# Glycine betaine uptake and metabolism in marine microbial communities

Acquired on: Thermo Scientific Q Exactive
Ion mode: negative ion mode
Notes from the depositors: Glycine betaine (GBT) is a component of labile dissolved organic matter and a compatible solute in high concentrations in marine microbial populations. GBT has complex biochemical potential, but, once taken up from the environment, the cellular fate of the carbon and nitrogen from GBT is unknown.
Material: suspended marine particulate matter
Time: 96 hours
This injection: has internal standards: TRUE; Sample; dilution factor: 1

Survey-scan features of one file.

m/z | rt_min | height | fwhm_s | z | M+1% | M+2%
418.8658 | 17.45 | 1.3e5 | 5 | - | - | -
262.9075 | 17.46 | 2.8e5 | 15 | - | - | -
101.0233 | 17.46 | 1.6e5 | 24 | - | - | -
334.8962 | 17.48 | 1.2e5 | 8 | - | - | -
131.0353 | 17.51 | 7.6e5 | 9 | - | - | -
130.0400 | 17.51 | 6.9e5 | 9 | - | - | -
134.0350 | 17.51 | 6.4e5 | 11 | - | - | -
118.0400 | 17.51 | 6.3e5 | 9 | - | - | -
198.0781 | 17.51 | 2.8e5 | 23 | - | - | -
256.9110 | 17.51 | 2.1e5 | 36 | - | - | -
178.0616 | 17.51 | 1.2e5 | 26 | - | - | -
121.0509 | 17.53 | 7.9e5 | 12 | - | - | -
120.0557 | 17.53 | 7.7e5 | 19 | - | - | -
157.0511 | 17.53 | 6.6e5 | 12 | - | - | -
90.0086 | 17.53 | 4.8e5 | 6 | - | - | -
147.0668 | 17.53 | 3.8e5 | 9 | - | - | -
173.0825 | 17.53 | 2.5e5 | 17 | - | - | -
164.0457 | 17.53 | 2.2e5 | 14 | - | - | -
185.0825 | 17.53 | 2.0e5 | 3 | - | - | -
183.0669 | 17.53 | 2.0e5 | 10 | - | - | -
96.0556 | 17.53 | 1.8e5 | 13 | - | - | -
160.0620 | 17.53 | 1.6e5 | 6 | - | - | -
191.0570 | 17.53 | 1.6e5 | 11 | - | - | -
228.0889 | 17.53 | 1.6e5 | 23 | - | - | -
204.0886 | 17.53 | 1.3e5 | 12 | - | - | -
147.0303 | 17.53 | 1.3e5 | 10 | - | - | -
196.0624 | 17.53 | 1.3e5 | 10 | - | - | -
225.0890 | 17.53 | 1.3e5 | 5 | - | - | -
100.0029 | 17.53 | 1.0e5 | 9 | - | - | -
140.9646 | 17.56 | 3.5e5 | 240 | - | - | -
61.9985 | 17.56 | 1.9e5 | 13 | - | - | -
201.0778 | 17.56 | 1.5e5 | 11 | - | - | -
129.0911 | 17.56 | 1.3e5 | 29 | - | - | -
133.0591 | 17.56 | 9.8e4 | 10 | - | - | -
150.0664 | 17.57 | 7.1e5 | 13 | - | - | -
105.0447 | 17.57 | 7.0e5 | 9 | - | - | -
107.0240 | 17.57 | 6.5e5 | 10 | - | - | -
95.0239 | 17.57 | 5.3e5 | 14 | - | - | -
124.0506 | 17.57 | 5.1e5 | 9 | - | - | -
65.9972 | 17.57 | 4.8e5 | 9 | - | - | -
110.0349 | 17.57 | 4.8e5 | 9 | - | - | -
111.0553 | 17.57 | 4.3e5 | 11 | - | - | -
97.0396 | 17.57 | 3.8e5 | 10 | - | - | -
135.0554 | 17.57 | 2.6e5 | 10 | - | - | -
140.0456 | 17.57 | 2.4e5 | 15 | - | - | -
114.0185 | 17.57 | 2.3e5 | 25 | - | - | -
113.0346 | 17.57 | 2.2e5 | 7 | - | - | -
111.0189 | 17.57 | 2.2e5 | 10 | - | - | -
164.0822 | 17.57 | 2.1e5 | 14 | - | - | -
134.0714 | 17.57 | 2.0e5 | 11 | - | - | -
89.0133 | 17.57 | 1.9e5 | 7 | - | - | -
127.0502 | 17.57 | 1.6e5 | 7 | - | - | -
139.0502 | 17.57 | 1.6e5 | 13 | - | - | -
84.0079 | 17.57 | 1.6e5 | 15 | - | - | -
123.0189 | 17.57 | 1.4e5 | 10 | - | - | -
193.0725 | 17.57 | 1.2e5 | 20 | - | - | -
138.0298 | 17.57 | 1.2e5 | 9 | - | - | -
141.0005 | 17.57 | 7.4e4 | 9 | - | - | -
87.0188 | 17.59 | 1.1e5 | 29 | - | - | -
105.9348 | 17.62 | 1.8e5 | 24 | - | - | -
352.8945 | 17.62 | 1.5e5 | 11 | - | - | -
118.9409 | 17.64 | 1.3e5 | 11 | - | - | -
119.0605 | 17.64 | 1.1e5 | 9 | - | - | -
104.0243 | 17.65 | 1.5e5 | 9 | - | - | -
161.0824 | 17.65 | 1.4e5 | 14 | - | - | -
191.0934 | 17.65 | 1.0e5 | 4 | - | - | -
184.0624 | 17.67 | 1.2e5 | 8 | - | - | -
213.0875 | 17.68 | 7.6e4 | 8 | - | - | -
227.9374 | 17.70 | 2.0e5 | 32 | - | - | -
88.0028 | 17.70 | 1.5e5 | 113 | - | - | -
210.0782 | 17.70 | 1.5e5 | 11 | - | - | -
331.0001 | 17.70 | 1.1e5 | 6 | - | - | -
76.9902 | 17.73 | 1.3e5 | 18 | - | - | -
333.8798 | 17.73 | 9.7e4 | 12 | - | - | -
259.9198 | 17.75 | 1.9e5 | 13 | - | - | -
172.9762 | 17.75 | 1.8e5 | 67 | - | - | -
283.6373 | 17.75 | 8.0e4 | 11 | - | - | -
171.1383 | 17.76 | 1.1e5 | 15 | - | - | -
60.8696 | 17.80 | 5.4e5 | 16 | - | - | -
300.8941 | 17.80 | 1.4e5 | 16 | - | - | -
75.9934 | 17.80 | 1.4e5 | 21 | - | - | -
72.0079 | 17.81 | 1.2e5 | 10 | - | - | -
418.8670 | 17.83 | 1.3e5 | 6 | - | - | -
120.0192 | 17.83 | 1.2e5 | 18 | - | - | -
227.9392 | 17.84 | 2.1e5 | 7 | - | - | -
110.0430 | 17.84 | 1.0e5 | 12 | - | - | -
163.0618 | 17.86 | 7.9e5 | 8 | - | - | -
92.0242 | 17.86 | 7.2e5 | 13 | - | - | -
108.0192 | 17.86 | 4.6e5 | 7 | - | - | -
133.0510 | 17.86 | 4.5e5 | 8 | - | - | -
124.0506 | 17.86 | 3.6e5 | 7 | - | - | -
149.0460 | 17.86 | 3.3e5 | 32 | - | - | -
160.0508 | 17.86 | 2.8e5 | 13 | - | - | -
133.0397 | 17.86 | 2.3e5 | 8 | - | - | -
216.0888 | 17.86 | 2.2e5 | 10 | - | - | -
116.0244 | 17.86 | 2.0e5 | 10 | - | - | -
174.0667 | 17.86 | 1.9e5 | 10 | - | - | -
89.0133 | 17.86 | 1.6e5 | 15 | - | - | -
134.0714 | 17.86 | 1.5e5 | 10 | - | - | -
96.0556 | 17.86 | 1.4e5 | 18 | - | - | -
165.0774 | 17.86 | 1.3e5 | 13 | - | - | -
101.0345 | 17.86 | 1.2e5 | 13 | - | - | -
203.0935 | 17.86 | 1.2e5 | 9 | - | - | -
156.0559 | 17.86 | 1.2e5 | 7 | - | - | -
104.0243 | 17.86 | 1.0e5 | 12 | - | - | -
119.0604 | 17.86 | 8.5e4 | 7 | - | - | -
136.0507 | 17.87 | 7.3e5 | 9 | - | - | -
171.0669 | 17.87 | 5.3e5 | 8 | - | - | -
159.0669 | 17.87 | 4.8e5 | 12 | - | - | -
175.0619 | 17.87 | 4.3e5 | 11 | - | - | -
186.0779 | 17.87 | 4.2e5 | 12 | - | - | -
189.0776 | 17.87 | 3.5e5 | 8 | - | - | -
190.0729 | 17.87 | 1.8e5 | 18 | - | - | -
225.0892 | 17.87 | 1.4e5 | 9 | - | - | -
63.9995 | 17.87 | 1.4e5 | 13 | - | - | -
94.0286 | 17.87 | 1.4e5 | 13 | - | - | -
139.0503 | 17.87 | 1.4e5 | 20 | - | - | -
213.0884 | 17.87 | 1.2e5 | 9 | - | - | -
183.0669 | 17.87 | 1.2e5 | 10 | - | - | -
113.0345 | 17.87 | 1.2e5 | 6 | - | - | -
137.0459 | 17.87 | 1.1e5 | 8 | - | - | -
193.0726 | 17.87 | 9.9e4 | 14 | - | - | -
60.8696 | 17.89 | 4.4e5 | 5 | - | - | -
114.9352 | 17.89 | 2.0e5 | 51 | - | - | -
211.0734 | 17.89 | 9.4e4 | 7 | - | - | -
166.0615 | 17.91 | 2.5e5 | 47 | - | - | -
179.0566 | 17.91 | 9.2e4 | 6 | - | - | -
60.9785 | 17.92 | 2.2e5 | 21 | - | - | -
196.0623 | 17.92 | 1.0e5 | 8 | - | - | -
118.9409 | 17.94 | 1.0e5 | 8 | - | - | -
98.0348 | 17.95 | 1.5e5 | 9 | - | - | -
150.0301 | 17.95 | 1.1e5 | 11 | - | - | -
61.0013 | 17.97 | 6.7e5 | 9 | - | - | -
138.0187 | 17.97 | 1.3e5 | 28 | - | - | -
141.0005 | 17.97 | 8.9e4 | 13 | - | - | -
67.0290 | 17.99 | 2.1e5 | 16 | - | - | -
148.9610 | 17.99 | 1.6e5 | 80 | - | - | -
346.8778 | 17.99 | 1.3e5 | 11 | - | - | -
102.0549 | 17.99 | 1.3e5 | 11 | - | - | -
280.8979 | 17.99 | 1.2e5 | 10 | - | - | -
89.0232 | 17.99 | 9.8e4 | 15 | - | - | -
105.9348 | 18.00 | 1.4e5 | 12 | - | - | -
60.8695 | 18.02 | 5.3e5 | 10 | - | - | -
188.9538 | 18.02 | 1.4e5 | 7 | - | - | -
166.0535 | 18.02 | 1.3e5 | 60 | - | - | -
309.8932 | 18.02 | 7.7e4 | 4 | - | - | -
352.8944 | 18.03 | 1.8e5 | 20 | - | - | -
61.0092 | 18.03 | 1.8e5 | 10 | - | - | -
123.9010 | 18.03 | 1.7e5 | 76 | - | - | -
68.9945 | 18.03 | 1.4e5 | 11 | - | - | -
339.9044 | 18.05 | 1.4e5 | 43 | - | - | -
90.0086 | 18.06 | 5.8e5 | 5 | - | - | -
118.0400 | 18.06 | 5.4e5 | 6 | - | - | -
175.0619 | 18.06 | 5.2e5 | 5 | - | - | -
187.0619 | 18.08 | 3.0e5 | 7 | - | - | -
152.0457 | 18.08 | 2.3e5 | 44 | - | - | -
60.9567 | 18.10 | 3.2e5 | 8 | - | - | -
259.9196 | 18.10 | 1.3e5 | 14 | - | - | -
61.9982 | 18.11 | 2.3e5 | 10 | - | - | -
239.9232 | 18.11 | 2.0e5 | 57 | - | - | -
61.0164 | 18.14 | 3.4e5 | 14 | - | - | -
60.9668 | 18.16 | 5.5e5 | 5 | - | - | -
292.9056 | 18.16 | 1.3e5 | 8 | - | - | -
138.0187 | 18.16 | 1.1e5 | 9 | - | - | -
137.9396 | 18.18 | 1.0e5 | 17 | - | - | -
61.0042 | 18.19 | 3.2e5 | 8 | - | - | -
61.0045 | 18.19 | 2.7e5 | 23 | - | - | -
60.9792 | 18.19 | 2.2e5 | 49 | - | - | -
286.9227 | 18.19 | 1.7e5 | 25 | - | - | -
101.0233 | 18.19 | 1.7e5 | 23 | - | - | -
171.1383 | 18.19 | 1.6e5 | 22 | - | - | -
129.0911 | 18.19 | 1.2e5 | 42 | - | - | -
96.0556 | 18.19 | 1.0e5 | 6 | - | - | -
378.8738 | 18.19 | 8.1e4 | 4 | - | - | -
145.0973 | 18.21 | 2.0e5 | 37 | - | - | -
72.9919 | 18.21 | 1.6e5 | 19 | - | - | -
60.9734 | 18.21 | 1.2e5 | 8 | - | - | -
60.8696 | 18.25 | 6.3e5 | 5 | - | - | -
87.0186 | 18.25 | 1.9e5 | 17 | - | - | -
256.9112 | 18.25 | 1.8e5 | 5 | - | - | -
72.0079 | 18.25 | 1.7e5 | 19 | - | - | -
89.0232 | 18.25 | 1.1e5 | 13 | - | - | -
112.9981 | 18.25 | 1.0e5 | 15 | - | - | -
61.9982 | 18.27 | 1.9e5 | 16 | - | - | -
249.9703 | 18.27 | 1.4e5 | 43 | - | - | -
394.8506 | 18.27 | 1.2e5 | 10 | - | - | -
129.0547 | 18.27 | 9.5e4 | 13 | - | - | -
100.0393 | 18.30 | 1.7e5 | 30 | - | - | -
227.9157 | 18.30 | 1.4e5 | 14 | - | - | -
123.0189 | 18.30 | 1.2e5 | 12 | - | - | -
188.9539 | 18.30 | 1.1e5 | 13 | - | - | -
346.8778 | 18.33 | 9.7e4 | 10 | - | - | -
60.8696 | 18.35 | 7.1e5 | 6 | - | - | -
173.0824 | 18.35 | 1.4e5 | 13 | - | - | -
300.8942 | 18.35 | 1.4e5 | 10 | - | - | -
61.0071 | 18.35 | 1.3e5 | 9 | - | - | -
110.0430 | 18.35 | 1.1e5 | 10 | - | - | -
90.0086 | 18.38 | 4.8e5 | 5 | - | - | -
160.0508 | 18.38 | 4.1e5 | 5 | - | - | -
107.0433 | 18.38 | 4.0e5 | 10 | - | - | -
202.0730 | 18.38 | 3.7e5 | 5 | - | - | -
144.0558 | 18.38 | 3.4e5 | 7 | - | - | -
133.0397 | 18.38 | 3.3e5 | 5 | - | - | -
184.0621 | 18.38 | 2.5e5 | 6 | - | - | -
228.0887 | 18.38 | 2.3e5 | 7 | - | - | -
135.0554 | 18.38 | 2.0e5 | 6 | - | - | -
133.0591 | 18.38 | 1.7e5 | 23 | - | - | -
113.0345 | 18.38 | 1.6e5 | 24 | - | - | -
161.0825 | 18.38 | 1.5e5 | 8 | - | - | -
141.0004 | 18.38 | 7.9e4 | 12 | - | - | -
68.9945 | 18.40 | 2.0e5 | 33 | - | - | -
102.0549 | 18.40 | 1.2e5 | 11 | - | - | -
61.0269 | 18.41 | 3.4e5 | 36 | - | - | -
61.0049 | 18.41 | 2.6e5 | 27 | - | - | -
101.0347 | 18.41 | 9.9e4 | 9 | - | - | -
244.9040 | 18.41 | 9.4e4 | 9 | - | - | -
227.9379 | 18.43 | 1.7e5 | 7 | - | - | -
117.0184 | 18.43 | 1.6e5 | 12 | - | - | -
334.8962 | 18.45 | 1.1e5 | 28 | - | - | -
61.0368 | 18.46 | 1.9e5 | 16 | - | - | -
331.0002 | 18.46 | 1.3e5 | 8 | - | - | -
418.8665 | 18.46 | 1.3e5 | 26 | - | - | -
182.9550 | 18.46 | 1.2e5 | 10 | - | - | -
61.0087 | 18.46 | 1.1e5 | 12 | - | - | -
159.0668 | 18.49 | 7.8e5 | 4 | - | - | -
66.0085 | 18.49 | 7.4e5 | 10 | - | - | -
82.0286 | 18.49 | 7.1e5 | 7 | - | - | -
150.0664 | 18.49 | 6.6e5 | 8 | - | - | -
82.0399 | 18.49 | 6.5e5 | 7 | - | - | -
95.0239 | 18.49 | 6.4e5 | 7 | - | - | -
110.0348 | 18.49 | 6.2e5 | 5 | - | - | -
105.0447 | 18.49 | 6.0e5 | 31 | - | - | -
162.0665 | 18.49 | 5.3e5 | 5 | - | - | -
108.0192 | 18.49 | 5.3e5 | 8 | - | - | -
133.0510 | 18.49 | 5.2e5 | 10 | - | - | -
124.0506 | 18.49 | 4.9e5 | 7 | - | - | -
65.9972 | 18.49 | 4.6e5 | 10 | - | - | -
187.0619 | 18.49 | 4.3e5 | 12 | - | - | -
138.0663 | 18.49 | 4.0e5 | 8 | - | - | -
111.0553 | 18.49 | 3.8e5 | 9 | - | - | -
97.0396 | 18.49 | 3.5e5 | 8 | - | - | -
146.0714 | 18.49 | 3.3e5 | 6 | - | - | -
111.0189 | 18.49 | 2.9e5 | 8 | - | - | -
69.0082 | 18.49 | 2.6e5 | 9 | - | - | -
166.0614 | 18.49 | 2.6e5 | 10 | - | - | -
164.0458 | 18.49 | 2.5e5 | 17 | - | - | -
152.0457 | 18.49 | 2.5e5 | 9 | - | - | -
94.0286 | 18.49 | 2.4e5 | 7 | - | - | -
193.0726 | 18.49 | 1.9e5 | 15 | - | - | -
76.9902 | 18.51 | 1.4e5 | 14 | - | - | -
72.0079 | 18.51 | 1.1e5 | 5 | - | - | -
118.9409 | 18.51 | 9.3e4 | 7 | - | - | -
60.9572 | 18.53 | 2.4e5 | 9 | - | - | -
227.9157 | 18.53 | 1.6e5 | 12 | - | - | -
206.9369 | 18.53 | 1.3e5 | 14 | - | - | -
204.0887 | 18.53 | 1.0e5 | 7 | - | - | -
345.8876 | 18.53 | 8.0e4 | 9 | - | - | -
175.0619 | 18.54 | 6.0e5 | 9 | - | - | -
177.0775 | 18.54 | 3.6e5 | 9 | - | - | -
125.0346 | 18.54 | 3.5e5 | 8 | - | - | -
147.0667 | 18.54 | 3.5e5 | 9 | - | - | -
161.0460 | 18.54 | 3.2e5 | 12 | - | - | -
172.0622 | 18.54 | 3.0e5 | 7 | - | - | -
140.0456 | 18.54 | 2.7e5 | 13 | - | - | -
216.0888 | 18.54 | 2.4e5 | 12 | - | - | -
134.0714 | 18.54 | 2.0e5 | 15 | - | - | -
96.0556 | 18.54 | 1.9e5 | 10 | - | - | -
139.0503 | 18.54 | 1.9e5 | 15 | - | - | -
110.0430 | 18.54 | 1.8e5 | 7 | - | - | -
138.0300 | 18.54 | 1.8e5 | 6 | - | - | -
96.0080 | 18.54 | 1.7e5 | 11 | - | - | -
165.0775 | 18.54 | 1.4e5 | 22 | - | - | -
94.0035 | 18.54 | 1.4e5 | 10 | - | - | -
135.0666 | 18.54 | 1.3e5 | 7 | - | - | -
100.0393 | 18.54 | 1.2e5 | 11 | - | - | -
134.0350 | 18.56 | 8.0e5 | 8 | - | - | -
157.0512 | 18.56 | 7.4e5 | 9 | - | - | -
171.0669 | 18.56 | 6.9e5 | 9 | - | - | -
107.0240 | 18.56 | 6.6e5 | 9 | - | - | -
90.0086 | 18.56 | 6.4e5 | 6 | - | - | -
189.0777 | 18.56 | 4.8e5 | 9 | - | - | -
186.0780 | 18.56 | 4.7e5 | 9 | - | - | -
119.0240 | 18.56 | 3.9e5 | 6 | - | - | -
121.0397 | 18.56 | 3.7e5 | 5 | - | - | -
93.0082 | 18.56 | 3.3e5 | 8 | - | - | -
61.0174 | 18.56 | 3.0e5 | 13 | - | - | -
190.0729 | 18.56 | 2.6e5 | 12 | - | - | -
173.0826 | 18.56 | 2.6e5 | 10 | - | - | -
61.0035 | 18.56 | 2.5e5 | 16 | - | - | -
173.0462 | 18.56 | 2.4e5 | 12 | - | - | -
146.0351 | 18.56 | 2.4e5 | 8 | - | - | -
191.0571 | 18.56 | 2.2e5 | 7 | - | - | -
225.0893 | 18.56 | 2.0e5 | 7 | - | - | -
174.0666 | 18.56 | 1.8e5 | 7 | - | - | -
120.0192 | 18.56 | 1.8e5 | 12 | - | - | -
178.0616 | 18.56 | 1.6e5 | 9 | - | - | -
151.0504 | 18.56 | 1.2e5 | 7 | - | - | -
138.0187 | 18.61 | 1.6e5 | 21 | - | - | -
248.9221 | 18.61 | 1.4e5 | 18 | - | - | -
60.9733 | 18.61 | 1.3e5 | 10 | - | - | -
60.9668 | 18.62 | 6.6e5 | 13 | - | - | -
304.9206 | 18.62 | 1.5e5 | 34 | - | - | -
342.8792 | 18.62 | 9.8e4 | 7 | - | - | -
61.9985 | 18.64 | 1.9e5 | 6 | - | - | -
292.9058 | 18.65 | 1.2e5 | 11 | - | - | -
259.9198 | 18.67 | 1.6e5 | 28 | - | - | -
129.0548 | 18.67 | 8.1e4 | 7 | - | - | -
61.0043 | 18.69 | 2.2e5 | 19 | - | - | -
182.9550 | 18.69 | 1.0e5 | 11 | - | - | -
116.0244 | 18.70 | 1.9e5 | 7 | - | - | -
88.0028 | 18.70 | 1.5e5 | 11 | - | - | -
346.8775 | 18.70 | 1.3e5 | 13 | - | - | -
412.8496 | 18.72 | 9.9e4 | 9 | - | - | -
60.8696 | 18.74 | 6.3e5 | 7 | - | - | -
280.8980 | 18.75 | 1.3e5 | 21 | - | - | -
129.0911 | 18.75 | 1.2e5 | 38 | - | - | -
227.9340 | 18.77 | 1.9e5 | 40 | - | - | -
85.0283 | 18.77 | 1.7e5 | 8 | - | - | -
331.0002 | 18.77 | 1.2e5 | 10 | - | - | -
135.0554 | 18.77 | 1.1e5 | 6 | - | - | -
113.0346 | 18.78 | 1.7e5 | 5 | - | - | -
96.0079 | 18.78 | 1.6e5 | 4 | - | - | -
161.0826 | 18.78 | 1.5e5 | 12 | - | - | -
173.1037 | 18.80 | 2.7e5 | 32 | - | - | -
61.0057 | 18.80 | 1.4e5 | 8 | - | - | -
179.0567 | 18.80 | 1.3e5 | 5 | - | - | -
102.0549 | 18.80 | 9.9e4 | 6 | - | - | -
164.0821 | 18.80 | 9.6e4 | 5 | - | - | -
108.0555 | 18.81 | 9.7e4 | 6 | - | - | -
123.0189 | 18.81 | 9.1e4 | 6 | - | - | -
105.9348 | 18.83 | 1.8e5 | 10 | - | - | -
141.0005 | 18.83 | 1.5e5 | 7 | - | - | -
94.0286 | 18.85 | 1.2e5 | 7 | - | - | -
110.0430 | 18.85 | 1.1e5 | 20 | - | - | -
180.9887 | 18.86 | 1.1e5 | 20 | - | - | -
129.0547 | 18.86 | 8.3e4 | 7 | - | - | -
117.0184 | 18.91 | 1.7e5 | 45 | - | - | -
309.8934 | 18.93 | 1.3e5 | 11 | - | - | -
188.9538 | 18.93 | 1.1e5 | 6 | - | - | -
60.9667 | 18.94 | 6.2e5 | 13 | - | - | -
175.0619 | 18.94 | 5.2e5 | 10 | - | - | -
116.0243 | 18.94 | 3.1e5 | 9 | - | - | -
164.0457 | 18.94 | 2.9e5 | 20 | - | - | -
210.0783 | 18.94 | 2.3e5 | 11 | - | - | -
69.0082 | 18.94 | 2.1e5 | 10 | - | - | -
60.9740 | 18.94 | 1.8e5 | 9 | - | - | -
185.0827 | 18.94 | 1.7e5 | 13 | - | - | -
179.0568 | 18.94 | 1.2e5 | 6 | - | - | -
61.0173 | 18.96 | 3.6e5 | 11 | - | - | -
61.0270 | 18.96 | 3.0e5 | 44 | - | - | -
149.0460 | 18.96 | 2.8e5 | 11 | - | - | -
108.0386 | 18.96 | 1.7e5 | 9 | - | - | -
213.0892 | 18.96 | 1.6e5 | 8 | - | - | -
135.0554 | 18.96 | 1.6e5 | 8 | - | - | -
139.0503 | 18.96 | 1.6e5 | 12 | - | - | -
127.0502 | 18.96 | 1.1e5 | 23 | - | - | -
205.0728 | 18.96 | 1.1e5 | 10 | - | - | -
135.0303 | 18.96 | 1.0e5 | 5 | - | - | -
60.8696 | 18.97 | 7.2e5 | 15 | - | - | -
130.0400 | 18.97 | 6.1e5 | 9 | - | - | -
133.0510 | 18.97 | 3.9e5 | 10 | - | - | -
201.0777 | 18.97 | 2.0e5 | 20 | - | - | -
133.0398 | 18.97 | 1.9e5 | 8 | - | - | -
183.0670 | 18.97 | 1.7e5 | 14 | - | - | -
112.9982 | 18.97 | 1.4e5 | 17 | - | - | -
89.0133 | 18.97 | 1.2e5 | 9 | - | - | -
105.0446 | 18.99 | 4.9e5 | 8 | - | - | -
90.0086 | 18.99 | 4.4e5 | 8 | - | - | -
159.0668 | 18.99 | 4.3e5 | 10 | - | - | -
119.0240 | 18.99 | 2.4e5 | 9 | - | - | -
227.9379 | 18.99 | 1.8e5 | 23 | - | - | -
150.0300 | 18.99 | 1.7e5 | 8 | - | - | -
228.0888 | 18.99 | 1.5e5 | 6 | - | - | -
191.0569 | 18.99 | 1.4e5 | 9 | - | - | -
151.0617 | 18.99 | 1.4e5 | 16 | - | - | -
133.0591 | 18.99 | 1.3e5 | 7 | - | - | -
230.1044 | 18.99 | 1.0e5 | 5 | - | - | -
165.0775 | 18.99 | 9.7e4 | 5 | - | - | -
134.0350 | 19.00 | 6.0e5 | 14 | - | - | -
100.0393 | 19.00 | 1.7e5 | 16 | - | - | -
184.0622 | 19.00 | 1.6e5 | 7 | - | - | -
158.0465 | 19.00 | 1.5e5 | 8 | - | - | -
88.0028 | 19.00 | 1.5e5 | 12 | - | - | -
138.0187 | 19.00 | 1.4e5 | 12 | - | - | -
138.0300 | 19.00 | 1.3e5 | 8 | - | - | -
171.1384 | 19.00 | 1.3e5 | 30 | - | - | -
191.0934 | 19.00 | 1.2e5 | 9 | - | - | -
193.0726 | 19.00 | 1.1e5 | 6 | - | - | -
132.9834 | 19.02 | 1.8e5 | 139 | - | - | -
264.8995 | 19.02 | 1.1e5 | 7 | - | - | -
418.8664 | 19.04 | 1.6e5 | 10 | - | - | -
101.0345 | 19.04 | 1.5e5 | 8 | - | - | -
227.9156 | 19.04 | 8.1e4 | 5 | - | - | -
72.0079 | 19.05 | 1.4e5 | 27 | - | - | -
400.8687 | 19.05 | 1.0e5 | 8 | - | - | -
61.0036 | 19.08 | 3.0e5 | 30 | - | - | -
256.9112 | 19.08 | 1.9e5 | 20 | - | - | -
84.0191 | 19.08 | 1.1e5 | 10 | - | - | -
188.0572 | 19.08 | 9.5e4 | 10 | - | - | -
102.0548 | 19.10 | 1.4e5 | 6 | - | - | -
